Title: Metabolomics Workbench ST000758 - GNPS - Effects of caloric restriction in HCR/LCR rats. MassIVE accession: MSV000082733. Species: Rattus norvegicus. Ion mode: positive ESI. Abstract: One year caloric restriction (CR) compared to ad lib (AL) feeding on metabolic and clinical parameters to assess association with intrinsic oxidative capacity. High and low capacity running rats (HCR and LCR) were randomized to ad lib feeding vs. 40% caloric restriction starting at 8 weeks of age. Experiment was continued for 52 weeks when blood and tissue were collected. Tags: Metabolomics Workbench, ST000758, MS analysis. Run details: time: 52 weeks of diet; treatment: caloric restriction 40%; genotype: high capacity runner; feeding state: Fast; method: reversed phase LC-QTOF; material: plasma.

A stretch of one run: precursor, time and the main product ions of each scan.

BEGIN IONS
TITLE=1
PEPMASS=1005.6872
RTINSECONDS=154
184.076 2
369.214 2
506.363 5
522.693 3
524.372 100
525.389 2
546.364 4
637.313 3
675.263 3
735.278 4
864.506 3
943.569 3
945.507 14
945.612 2
963.522 2
1005.676 45
END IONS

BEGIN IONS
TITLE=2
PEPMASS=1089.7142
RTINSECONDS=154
239.148 2
435.365 2
436.375 2
452.395 16
453.396 11
524.369 100
1089.714 5
END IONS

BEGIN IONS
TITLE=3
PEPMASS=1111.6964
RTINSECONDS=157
279.091 4
473.306 3
474.278 6
474.316 2
475.282 5
475.310 9
475.373 5
487.272 3
487.299 2
524.364 2
546.351 100
581.247 5
582.251 3
637.291 7
637.315 16
638.318 4
654.318 11
659.294 7
932.586 10
972.491 4
974.932 6
974.958 5
975.418 3
976.411 2
985.605 2
1018.468 2
1094.687 3
1103.059 3
1111.697 34
END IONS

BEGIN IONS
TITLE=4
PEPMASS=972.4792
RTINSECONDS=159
525.180 3
581.243 18
637.304 100
638.311 6
654.331 36
972.481 20
END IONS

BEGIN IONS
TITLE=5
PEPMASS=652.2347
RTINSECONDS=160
184.075 14
579.220 6
635.290 100
637.292 8
END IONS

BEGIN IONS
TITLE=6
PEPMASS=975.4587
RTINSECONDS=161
525.180 3
581.238 15
582.242 7
583.249 3
637.304 100
638.307 55
639.307 16
640.311 9
641.314 2
654.328 18
655.330 11
656.338 3
659.284 76
660.287 35
966.945 6
975.456 86
END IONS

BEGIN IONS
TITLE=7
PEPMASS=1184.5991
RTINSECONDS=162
119.086 3
397.201 5
411.181 3
531.273 100
548.299 11
637.303 9
654.332 3
1184.595 46
END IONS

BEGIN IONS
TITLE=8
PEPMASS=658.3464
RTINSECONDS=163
528.189 4
529.193 4
583.251 2
584.251 11
585.254 27
638.309 4
639.304 3
640.308 5
641.315 100
658.339 20
END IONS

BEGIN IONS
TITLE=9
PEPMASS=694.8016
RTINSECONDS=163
59.063 15
184.073 4
525.181 11
547.119 4
579.534 24
581.238 49
582.241 4
637.304 100
638.316 2
654.321 8
656.270 11
656.286 7
656.788 4
665.287 11
676.403 2
677.394 4
677.490 4
686.292 37
694.803 91
END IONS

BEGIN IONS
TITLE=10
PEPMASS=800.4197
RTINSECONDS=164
184.072 4
525.148 3
525.175 5
526.183 3
530.340 8
531.269 10
581.240 36
581.270 3
582.247 8
637.302 70
638.291 8
638.319 27
638.357 3
639.304 10
654.318 10
654.346 3
656.274 7
656.783 30
659.277 7
659.294 5
659.778 3
660.277 7
660.292 6
665.791 5
678.432 3
739.232 12
740.267 54
758.264 7
758.306 5
782.492 3
782.518 14
783.394 3
789.389 8
791.899 36
791.930 22
800.424 100
END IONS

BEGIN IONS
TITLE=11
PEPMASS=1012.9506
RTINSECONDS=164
376.317 23
581.244 17
582.245 6
582.267 2
637.301 49
638.309 12
654.325 8
655.359 2
656.279 3
735.281 5
736.421 4
893.252 6
974.427 100
974.928 19
983.442 5
1004.468 2
1012.952 35
END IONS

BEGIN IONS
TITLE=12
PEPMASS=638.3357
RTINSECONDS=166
337.024 7
338.027 3
393.086 6
394.089 5
469.118 2
470.122 3
525.179 8
526.183 25
581.241 16
582.245 100
621.305 2
END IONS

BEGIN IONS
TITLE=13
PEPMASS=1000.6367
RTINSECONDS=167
151.096 32
347.316 47
364.342 100
637.307 11
710.402 2
1000.634 52
END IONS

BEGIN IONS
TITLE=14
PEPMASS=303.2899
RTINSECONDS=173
59.063 15
85.102 9
88.112 5
89.062 57
107.073 63
137.135 11
138.966 100
183.026 19
192.144 13
199.027 20
247.061 15
268.199 8
286.202 16
END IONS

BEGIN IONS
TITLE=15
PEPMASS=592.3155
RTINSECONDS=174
321.028 8
377.091 42
433.154 100
531.275 6
575.290 12
592.321 22
END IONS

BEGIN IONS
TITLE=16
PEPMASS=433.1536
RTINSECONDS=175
57.070 2
119.084 14
120.090 11
135.080 8
136.083 4
147.024 2
147.113 5
159.075 4
175.015 4
223.053 3
226.982 2
244.997 3
256.963 5
282.140 6
296.127 2
316.264 3
321.028 39
335.174 5
373.165 2
373.259 3
377.092 71
398.294 4
415.360 4
416.215 50
416.260 2
416.281 1
416.327 5
433.155 100
END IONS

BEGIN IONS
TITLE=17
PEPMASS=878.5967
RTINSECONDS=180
135.082 3
184.075 17
195.046 3
531.278 28
548.297 6
553.243 8
581.264 19
664.467 18
695.499 9
742.495 16
764.843 8
816.337 17
819.457 8
819.514 4
842.545 8
842.586 14
842.625 2
846.538 12
860.512 6
860.550 3
860.571 8
860.602 58
861.374 100
861.443 6
END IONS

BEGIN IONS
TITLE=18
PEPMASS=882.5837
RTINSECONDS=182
184.073 16
531.278 2
538.285 3
660.421 3
688.453 2
698.479 2
738.464 1
756.493 2
828.556 18
846.561 49
864.573 55
882.583 100
END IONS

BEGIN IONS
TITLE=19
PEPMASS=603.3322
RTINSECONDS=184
59.061 4
183.042 6
184.071 8
229.002 14
435.180 4
439.190 6
439.208 30
481.222 3
501.230 12
541.214 3
603.333 100
END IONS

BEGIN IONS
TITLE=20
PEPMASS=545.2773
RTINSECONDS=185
165.030 4
183.044 11
229.002 25
361.098 3
379.110 8
425.264 3
435.171 100
485.283 2
545.279 42
END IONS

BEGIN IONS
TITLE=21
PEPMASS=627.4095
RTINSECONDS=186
219.174 100
627.405 64
END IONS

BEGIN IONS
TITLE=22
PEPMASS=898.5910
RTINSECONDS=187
184.073 7
367.283 1
553.257 11
553.292 1
554.260 23
616.183 1
715.468 1
715.514 1
772.464 1
804.561 1
822.575 2
838.530 1
838.595 1
839.518 3
840.589 2
844.547 7
862.560 7
880.569 18
880.618 1
895.674 1
898.580 100
END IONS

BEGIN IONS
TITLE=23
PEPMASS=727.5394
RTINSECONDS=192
309.210 11
323.225 10
327.218 5
341.234 4
383.247 9
443.268 24
607.492 13
667.517 100
685.529 5
727.536 10
END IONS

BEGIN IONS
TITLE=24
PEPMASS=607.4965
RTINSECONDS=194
219.177 9
278.199 2
323.225 90
341.238 42
359.240 6
434.753 5
435.245 2
435.262 5
478.336 8
479.329 3
547.228 6
551.389 3
572.408 5
607.495 100
END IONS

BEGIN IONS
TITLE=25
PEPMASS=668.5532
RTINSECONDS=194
309.210 48
310.210 27
314.233 3
323.226 38
323.307 8
324.230 42
327.223 14
328.219 9
341.236 24
341.258 3
342.242 24
354.239 3
359.256 6
360.248 9
383.242 16
384.251 11
595.262 2
608.498 100
626.511 12
626.522 6
627.097 11
651.315 18
END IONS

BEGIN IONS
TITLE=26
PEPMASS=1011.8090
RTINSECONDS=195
309.209 3
635.491 2
653.502 3
667.518 98
685.527 4
727.539 12
951.788 3
1011.811 100
END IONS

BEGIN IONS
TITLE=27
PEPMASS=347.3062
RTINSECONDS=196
85.115 12
98.103 3
135.082 8
200.170 5
254.254 11
287.975 11
294.923 23
327.292 24
329.289 100
END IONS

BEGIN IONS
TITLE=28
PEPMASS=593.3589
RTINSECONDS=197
161.128 1
251.046 8
280.247 4
307.114 23
309.234 1
363.173 42
419.236 30
455.128 5
475.293 5
475.311 7
520.287 5
533.357 2
558.459 2
575.406 5
576.341 6
593.364 100
END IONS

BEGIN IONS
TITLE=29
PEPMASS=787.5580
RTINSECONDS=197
184.073 8
309.208 13
327.218 6
383.249 10
401.260 6
441.849 2
443.269 76
461.280 7
503.228 2
503.268 2
607.496 6
625.522 2
635.481 3
635.505 3
653.490 4
653.514 3
667.522 44
727.447 2
727.502 4
727.541 42
784.985 2
787.553 100
END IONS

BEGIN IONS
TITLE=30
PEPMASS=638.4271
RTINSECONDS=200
59.063 20
184.071 2
353.187 3
354.190 1
526.217 2
581.241 2
582.262 3
582.284 1
621.317 5
621.351 1
638.427 100
END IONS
